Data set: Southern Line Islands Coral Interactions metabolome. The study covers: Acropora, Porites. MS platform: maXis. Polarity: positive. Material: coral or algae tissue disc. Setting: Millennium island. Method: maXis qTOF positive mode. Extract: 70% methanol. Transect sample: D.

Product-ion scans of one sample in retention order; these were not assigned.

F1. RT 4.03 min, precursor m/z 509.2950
137.029[10],137.057[24],205.124[12],240.211[20],250.048[16],264.048[20],277.071[15],287.163[16],306.709[16],311.071[26],
321.973[16],323.114[19],325.090[19],331.203[17],332.791[10],334.842[11],343.101[13],348.821[12],352.862[15],386.866[20],
412.063[12],418.333[22],424.851[9],445.031[20],468.829[12],475.845[13],507.254[15],509.293[100]

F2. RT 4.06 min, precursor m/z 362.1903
156.137[69],159.834[10],183.147[74],194.078[8],205.134[13],206.936[9],221.028[9],233.920[8],254.925[10],255.084[10],
258.087[10],258.922[10],273.890[14],276.843[9],279.857[15],281.846[10],292.054[9],303.275[9],306.933[13],316.930[9],
321.895[10],326.169[10],339.004[14],342.159[11],342.398[13],347.373[12],359.685[10],362.189[100]

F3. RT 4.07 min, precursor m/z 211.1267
82.047[46],97.958[79],113.882[74],116.014[16],123.975[58],134.940[37],138.962[59],153.058[46],154.075[49],156.132[36],
157.070[59],158.970[14],164.937[30],168.104[19],168.977[68],171.068[52],176.976[60],184.973[62],186.964[60],187.058[52],
189.077[47],191.246[33],194.083[100]

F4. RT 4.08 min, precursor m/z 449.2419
125.090[24],138.135[26],180.128[30],193.078[29],216.876[28],240.090[83],241.094[26],254.893[25],258.096[100],259.099[28],
267.099[25],268.104[29],268.156[35],268.180[26],277.111[29],278.863[28],285.102[56],286.118[26],294.829[30],312.977[29],
337.868[30],339.883[41],346.120[28],347.362[36],350.135[30],350.887[30],364.327[34],370.435[37]

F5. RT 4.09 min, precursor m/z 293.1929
114.098[48],136.073[32],148.862[36],156.140[48],161.980[32],183.951[45],193.123[97],194.085[34],202.123[38],203.915[43],
212.093[76],212.925[32],213.103[39],215.956[44],216.097[50],221.084[35],224.113[34],230.107[73],230.931[44],232.928[33],
239.104[100],243.905[44],248.111[34],248.963[38],250.911[34],257.106[39],264.991[56],265.967[44]

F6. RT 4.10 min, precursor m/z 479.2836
72.074[12],156.132[14],164.922[17],200.087[14],244.879[13],249.101[17],276.995[14],294.918[11],295.144[11],300.057[11],
300.878[14],312.826[18],319.948[13],331.214[11],331.964[11],346.836[15],362.824[10],372.871[12],412.306[12],413.810[13],
417.178[16],421.506[11],441.809[10],442.796[11],447.659[17],477.270[19],477.300[15],479.287[100]

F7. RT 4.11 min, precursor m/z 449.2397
116.036[100],164.919[100],195.060[79],223.995[65],249.101[69],258.093[65],267.101[96],269.072[73],269.128[79],282.150[75],
283.096[77],285.109[69],311.163[100],320.964[75],324.217[90],327.778[69],335.961[63],356.889[71],368.885[85],388.810[69],
390.201[79],394.870[73],396.850[75],398.847[83],399.336[79],430.899[94],447.285[75],449.238[94]

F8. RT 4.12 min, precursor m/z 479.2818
110.104[6],164.909[9],237.774[6],251.103[12],270.914[18],291.901[4],292.102[5],292.867[16],295.144[16],297.072[10],
297.130[19],316.983[18],317.195[16],318.047[8],320.892[14],328.864[12],329.365[21],335.061[11],369.833[11],370.871[14],
374.841[8],401.909[17],417.353[6],432.992[13],436.216[22],477.183[10],477.262[27],479.284[100]

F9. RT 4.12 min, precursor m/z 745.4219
285.039[21],296.870[43],310.208[49],359.134[45],399.125[34],400.853[47],490.787[28],524.815[36],562.808[49],564.693[26],
564.783[10],564.816[37],584.689[51],587.344[32],614.745[43],618.872[13],620.939[36],626.745[38],636.695[37],664.739[25],
665.227[14],679.642[47],724.461[36],728.457[22],742.383[26],743.397[47],745.417[100]

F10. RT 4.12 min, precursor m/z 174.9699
92.901[34],114.947[46],116.974[18],122.951[62],125.052[47],134.063[57],134.933[13],138.955[90],140.947[100],156.957[42],
174.972[62]

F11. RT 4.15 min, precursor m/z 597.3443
133.083[29],185.100[35],221.072[34],222.878[44],316.217[33],343.120[38],348.817[36],361.154[34],375.115[40],417.157[46],
421.784[31],433.444[25],459.818[30],465.959[31],472.797[29],478.989[32],482.773[29],484.993[28],489.795[34],500.807[53],
504.251[42],508.775[40],534.760[33],554.354[38],554.776[39],595.309[33],595.324[29],597.347[100]

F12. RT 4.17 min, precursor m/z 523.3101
147.097[15],223.092[9],230.138[10],234.870[14],251.081[16],261.870[13],270.046[10],331.213[8],336.881[15],348.293[8],
379.251[12],383.070[12],399.952[19],403.998[12],415.269[9],419.910[13],428.733[8],442.390[12],444.783[7],446.842[10],
453.824[13],459.843[13],463.226[8],473.130[10],491.109[8],502.242[18],521.300[12],523.309[100]

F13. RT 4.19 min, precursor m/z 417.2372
99.983[31],133.099[32],137.059[36],144.071[100],194.102[35],215.100[45],224.077[28],225.002[45],234.078[40],237.047[38],
239.108[31],253.157[25],326.838[44],344.840[25],349.185[26],357.197[36],361.328[49],365.924[38],388.202[47],397.195[41],
400.235[26],400.864[37]

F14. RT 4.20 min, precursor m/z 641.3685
203.125[37],211.088[35],298.212[20],316.196[17],359.073[23],361.805[30],373.413[40],385.947[48],391.275[40],423.007[33],
457.912[25],465.942[26],472.482[45],485.045[36],490.950[25],493.936[30],502.974[29],511.014[17],526.302[40],531.929[25],
534.774[19],556.728[28],570.397[36],581.214[24],602.079[25],604.714[15],639.348[28],641.368[100]

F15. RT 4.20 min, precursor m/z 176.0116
58.983[3],92.905[17],93.035[22],94.899[17],106.092[6],106.963[24],107.035[33],120.951[28],121.089[33],122.947[30],
128.059[28],128.962[28],138.946[100],138.963[24],152.960[21],155.975[33],156.968[25],157.958[15],159.020[8],166.996[15]

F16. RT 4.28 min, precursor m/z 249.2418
105.032[70],106.036[82],117.969[58],127.032[100],135.046[57],138.126[67],141.070[62],146.991[75],151.056[68],152.950[57],
165.904[87],166.988[95],180.948[58],182.911[70],182.986[93],195.052[95],196.062[75],196.916[57],198.147[67],200.919[67],
206.129[60],212.925[57],216.067[62],216.943[77],216.975[80],227.006[72],232.952[75],245.065[82]

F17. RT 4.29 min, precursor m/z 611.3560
183.097[27],316.890[14],375.138[22],411.902[22],439.736[22],442.934[12],448.721[18],452.909[10],456.818[8],470.856[26],
486.660[24],497.267[26],511.283[12],551.803[16],576.230[5],600.483[16],609.323[45],609.332[31],611.357[100]

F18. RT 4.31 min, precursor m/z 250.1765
103.055[83],106.071[64],132.968[51],137.092[73],138.958[63],143.993[64],155.032[59],158.925[80],166.983[41],168.918[66],
174.896[49],179.082[76],180.940[73],181.053[83],185.128[73],188.140[24],188.919[54],188.990[100],192.882[69],196.071[71],
198.920[76],202.114[46],208.927[58],216.940[78],228.861[51],234.947[66],248.140[8]

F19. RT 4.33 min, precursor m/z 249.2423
101.947[47],112.040[44],123.117[43],132.100[15],135.051[28],140.144[100],145.967[37],149.127[35],151.921[47],157.893[47],
160.089[35],161.130[29],181.029[29],200.919[53],203.103[30],206.901[34],212.902[26],232.959[30],234.947[37],234.968[37]

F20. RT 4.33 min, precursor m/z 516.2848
131.070[31],133.081[28],147.987[31],149.091[31],188.105[36],191.130[23],210.115[34],232.124[29],252.155[25],275.120[32],
296.890[34],302.898[24],323.110[30],352.384[26],372.894[23],382.915[25],396.295[23],396.854[26],403.883[26],420.110[36],
442.420[29],445.800[27],478.005[26],487.284[27],497.481[28],497.983[77],499.307[27],516.285[100]

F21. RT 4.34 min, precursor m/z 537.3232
96.009[19],133.087[15],205.113[16],228.109[15],302.936[13],306.926[18],315.171[13],323.196[16],334.104[12],363.340[11],
376.342[15],379.170[15],379.429[5],379.778[10],383.928[14],388.885[13],389.836[9],393.858[13],398.950[22],412.876[7],
414.787[30],415.314[5],418.342[5],435.307[4],466.896[8],505.790[20],535.296[14],537.321[100]

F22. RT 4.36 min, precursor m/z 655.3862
189.127[30],326.147[39],340.819[28],342.707[23],343.024[23],355.923[35],390.299[28],454.792[16],455.853[36],465.950[32],
469.329[26],496.722[49],498.578[36],498.845[50],503.880[37],509.269[33],524.778[34],545.064[23],546.924[45],562.992[32],
578.770[37],583.250[21],595.781[39],620.760[30],620.795[18],637.252[28],639.364[42],655.385[100]

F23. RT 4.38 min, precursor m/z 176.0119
101.955[27],116.931[33],119.056[31],121.004[11],122.947[37],133.007[4],133.071[24],138.951[100],144.055[21],156.956[34],
160.081[30]

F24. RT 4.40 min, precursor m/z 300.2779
123.112[17],133.087[19],139.075[15],140.141[100],141.146[16],143.093[20],151.122[18],154.097[17],179.082[16],181.157[15],
190.078[19],191.056[17],212.980[17],225.892[16],227.187[21],229.909[17],233.893[19],235.163[28],236.166[16],240.232[17],
242.908[17],244.116[16],245.159[23],256.203[18],263.738[16],264.231[17],272.942[16],298.136[16]

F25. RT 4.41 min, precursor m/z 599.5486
113.058[11],140.139[10],175.109[10],206.893[9],280.157[7],338.900[6],358.187[8],421.796[10],457.044[10],460.410[8],
461.412[11],462.404[8],463.946[9],465.340[12],480.815[8],486.730[9],487.428[10],488.435[8],502.844[11],503.724[10],
505.261[10],506.954[11],520.042[7],544.784[10],562.354[7],593.892[10],597.370[8],599.548[100]

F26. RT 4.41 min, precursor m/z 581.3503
134.109[36],144.071[43],164.914[27],182.040[48],194.116[45],242.108[32],286.937[44],341.117[34],347.168[40],355.161[29],
358.251[29],388.818[46],413.264[44],424.851[31],435.385[42],441.473[32],444.985[29],451.271[48],476.787[41],481.121[32],
485.014[34],486.444[25],493.785[34],525.284[34],549.179[34],575.504[24],579.347[26],581.356[100]

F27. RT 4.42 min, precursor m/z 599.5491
140.143[27],141.143[16],159.088[12],256.111[12],365.121[12],375.284[9],378.298[12],407.173[9],417.922[11],434.513[14],
448.818[12],456.746[9],460.407[10],461.787[12],482.357[15],486.967[9],487.416[21],496.895[13],523.292[18],523.989[14],
537.054[9],562.075[9],566.188[13],595.309[10],596.300[10],597.338[14],597.881[16],599.547[100]

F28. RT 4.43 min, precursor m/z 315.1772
111.039[74],122.894[62],123.117[60],128.102[45],135.065[72],136.919[52],159.118[57],175.109[52],177.164[78],204.899[90],
205.130[65],207.150[53],214.948[100],218.064[78],229.074[71],232.166[95],236.872[86],236.906[81],238.926[48],242.905[65],
255.169[47],260.917[62],263.971[69],276.134[98],277.893[45],294.931[55],295.191[71],312.882[45]

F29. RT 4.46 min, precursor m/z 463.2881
109.098[25],135.118[32],159.115[29],161.135[27],170.086[25],173.124[29],195.091[27],209.129[42],211.145[27],227.138[35],
227.168[27],231.170[49],237.165[37],251.097[26],255.168[25],277.886[25],281.879[28],283.200[26],319.241[81],336.961[26],
337.249[88],337.293[31],338.250[25],343.009[34],380.814[25],401.347[29],412.281[100],427.246[38]

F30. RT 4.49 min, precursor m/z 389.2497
149.022[7],177.046[5],178.125[9],181.107[7],185.120[8],205.130[7],210.854[8],241.066[6],259.098[7],270.194[9],
275.926[7],292.936[8],293.338[7],297.893[6],300.879[8],310.823[6],310.886[11],313.206[7],314.109[6],318.875[8],
327.155[6],337.902[8],348.283[6],351.858[6],359.172[7],368.882[8],387.233[7],389.251[100]
